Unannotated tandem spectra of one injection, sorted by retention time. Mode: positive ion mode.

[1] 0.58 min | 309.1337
Small [<5%] | 255.8795; 242.1667; 240.8482; 183.8201; 164.7982; 94.1316; 84.1159
Medium [5-20%] | 180.8932; 166.9152; 164.9198
Large [>20%] | 309.1298; 82.9443; 80.9474

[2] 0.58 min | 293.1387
Small [<5%] | 138.9066
Medium [5-20%] | 293.1378; 250.9153; 224.8752; 166.9144
Large [>20%] | 164.9200; 82.9444; 80.9474

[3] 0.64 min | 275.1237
Small [<5%] | 261.1034; 227.1023; 167.0813
Medium [5-20%] | 260.0999
Large [>20%] | 275.1232

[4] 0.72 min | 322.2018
Small [<5%] | 305.1122; 304.1607; 304.1203; 304.0790; 290.2774; 288.0683; 277.1187; 276.1305; 276.0845; 209.1652; 197.0922; 174.9695; 131.1438
Large [>20%] | 322.2000

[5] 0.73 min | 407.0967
Small [<5%] | 389.1315; 389.0929; 376.3270; 361.0984; 322.8299; 297.0793; 287.1461; 273.0474; 245.1153; 186.1314; 154.1091; 137.1221; 114.9933
Large [>20%] | 407.0964

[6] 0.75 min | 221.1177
Small [<5%] | 203.1431; 193.0852; 175.0748; 161.1323
Medium [5-20%] | 203.1053; 203.0702; 193.1209; 175.1116; 175.0865; 161.0960; 161.0598
Large [>20%] | 221.1142; 179.1062; 165.0544

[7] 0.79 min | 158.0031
Small [<5%] | 130.0077
Medium [5-20%] | 158.0028; 148.0186; 97.0073
Large [>20%] | 125.0023; 106.9916

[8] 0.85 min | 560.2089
Small [<5%] | 560.2158; 423.3908; 184.0957; 164.0823; 145.8587; 116.9672; 116.0691
Medium [5-20%] | 415.1289; 180.1007
Large [>20%] | 333.1282; 210.0762; 166.0857; 164.0700

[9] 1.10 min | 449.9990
Small [<5%] | 414.1289; 404.1062; 386.1335; 360.1145; 187.1093; 171.0767
Medium [5-20%] | 432.1399; 432.0952; 264.0310; 220.0431; 59.0607
Large [>20%] | 449.9996; 265.0395; 221.0499

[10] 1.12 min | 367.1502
Medium [5-20%] | 350.1228; 349.1397; 321.1080; 276.1224; 258.1118; 202.0859; 188.0701; 144.0804
Large [>20%] | 367.1515; 349.1024; 332.1115; 247.1071; 230.0808; 229.0970

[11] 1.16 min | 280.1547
Small [<5%] | 262.2008; 262.1456; 262.1048; 262.0690; 252.0864; 248.1117; 244.0974; 236.0917; 234.1133; 234.0771; 220.0979; 220.0610; 204.1598
Large [>20%] | 280.1551

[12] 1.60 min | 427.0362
Small [<5%] | 409.1248; 300.1305; 283.1278; 253.1187; 244.0804; 241.1174; 213.0861; 212.0554
Medium [5-20%] | 299.1228; 285.1069
Large [>20%] | 427.0348; 271.1279; 269.1125

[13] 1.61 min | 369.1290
Medium [5-20%] | 352.1005; 351.1562; 337.1024; 324.1069; 323.1213; 319.0907; 309.1071; 307.1258; 306.0971; 305.1129; 291.0976
Large [>20%] | 369.1317; 351.1185; 333.1083

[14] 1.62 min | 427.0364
Small [<5%] | 283.1282; 257.0767; 253.1183; 244.0811; 241.1177; 213.0865; 212.0551
Medium [5-20%] | 300.1306; 299.1232; 285.1073
Large [>20%] | 427.0351; 271.1282; 269.1126

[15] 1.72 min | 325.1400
Small [<5%] | 308.1143; 289.1163; 289.0847; 281.1143; 280.1167; 279.1323; 279.0992; 265.1194; 263.1047; 262.1071; 162.0215
Medium [5-20%] | 307.0936
Large [>20%] | 325.1410; 307.1299

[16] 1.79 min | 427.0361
Small [<5%] | 283.1282; 272.1324; 257.0765; 244.0811; 241.1178; 213.0867; 212.0549
Medium [5-20%] | 300.1307; 299.1234; 285.1077; 270.1164
Large [>20%] | 427.0354; 271.1284; 269.1129

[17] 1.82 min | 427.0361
Small [<5%] | 283.1284; 257.0765; 253.1176; 244.0809; 241.1174; 213.0867; 212.0548
Medium [5-20%] | 300.1313; 299.1233; 285.1076
Large [>20%] | 427.0353; 271.1284; 269.1128

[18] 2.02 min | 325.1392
Small [<5%] | 308.1129; 293.1120; 289.1181; 281.1482; 280.1160; 279.0997; 275.1020; 265.1193; 263.1393; 261.1234
Medium [5-20%] | 307.0934; 279.1343
Large [>20%] | 325.1403; 307.1291

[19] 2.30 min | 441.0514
Small [<5%] | 297.1439; 286.1473; 271.0918; 267.1330; 258.0966; 241.1181; 226.0707
Medium [5-20%] | 314.1458; 313.1388; 299.1231; 284.1315
Large [>20%] | 441.0507; 285.1438; 283.1282

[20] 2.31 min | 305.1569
Small [<5%] | 287.0628; 144.0752
Medium [5-20%] | 287.1356; 277.1154; 273.0872; 263.1008; 261.1214; 259.1029; 209.0922; 111.0196; 97.0040
Large [>20%] | 287.0998; 259.1424; 195.0766

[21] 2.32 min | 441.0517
Small [<5%] | 297.1438; 271.0919; 267.1335; 258.0967; 227.1021; 226.0706
Medium [5-20%] | 314.1453; 313.1388; 299.1231; 286.1476; 284.1317
Large [>20%] | 441.0508; 285.1438; 283.1283

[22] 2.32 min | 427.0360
Small [<5%] | 283.1278; 257.0763; 244.0807; 241.1177; 237.0862; 213.0870; 212.0549
Medium [5-20%] | 300.1308; 299.1230; 285.1070
Large [>20%] | 427.0350; 271.1281; 269.1125

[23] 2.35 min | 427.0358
Small [<5%] | 283.1285; 257.0766; 253.1183; 244.0811; 241.1180; 213.0869; 212.0551
Medium [5-20%] | 300.1310; 299.1232; 285.1075
Large [>20%] | 427.0353; 271.1284; 269.1128

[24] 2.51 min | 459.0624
Small [<5%] | 387.0030; 275.1230; 269.1127; 213.0865
Medium [5-20%] | 459.0555; 427.0350; 331.1490; 231.0970; 229.0814; 72.0566
Large [>20%] | 261.1074; 260.0996; 201.0864; 198.9609

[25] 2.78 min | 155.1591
Medium [5-20%] | 91.0539
Large [>20%] | 155.1589; 121.0978; 92.0602

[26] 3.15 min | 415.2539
Large [>20%] | 398.2048; 397.1406; 380.8389; 285.1919; 253.8546; 172.1075; 149.1853; 133.0868; 104.9149; 93.0907; 91.0269; 89.0599; 86.0964; 58.9480

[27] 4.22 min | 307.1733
Medium [5-20%] | 186.1395
Large [>20%] | 307.1728; 185.1362

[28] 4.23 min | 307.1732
Medium [5-20%] | 186.1395
Large [>20%] | 307.1728; 185.1362

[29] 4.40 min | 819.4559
Small [<5%] | 819.6456
Large [>20%] | 819.4536

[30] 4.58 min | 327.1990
Medium [5-20%] | 239.1091; 215.1790; 209.0992; 201.1630
Large [>20%] | 327.1999; 309.1874; 295.1715; 277.1613; 249.1664; 241.1250; 235.1509; 173.0626; 171.0469; 141.0365

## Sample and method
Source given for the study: environmental samples
MS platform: LTQ Orbitrap Elite
Study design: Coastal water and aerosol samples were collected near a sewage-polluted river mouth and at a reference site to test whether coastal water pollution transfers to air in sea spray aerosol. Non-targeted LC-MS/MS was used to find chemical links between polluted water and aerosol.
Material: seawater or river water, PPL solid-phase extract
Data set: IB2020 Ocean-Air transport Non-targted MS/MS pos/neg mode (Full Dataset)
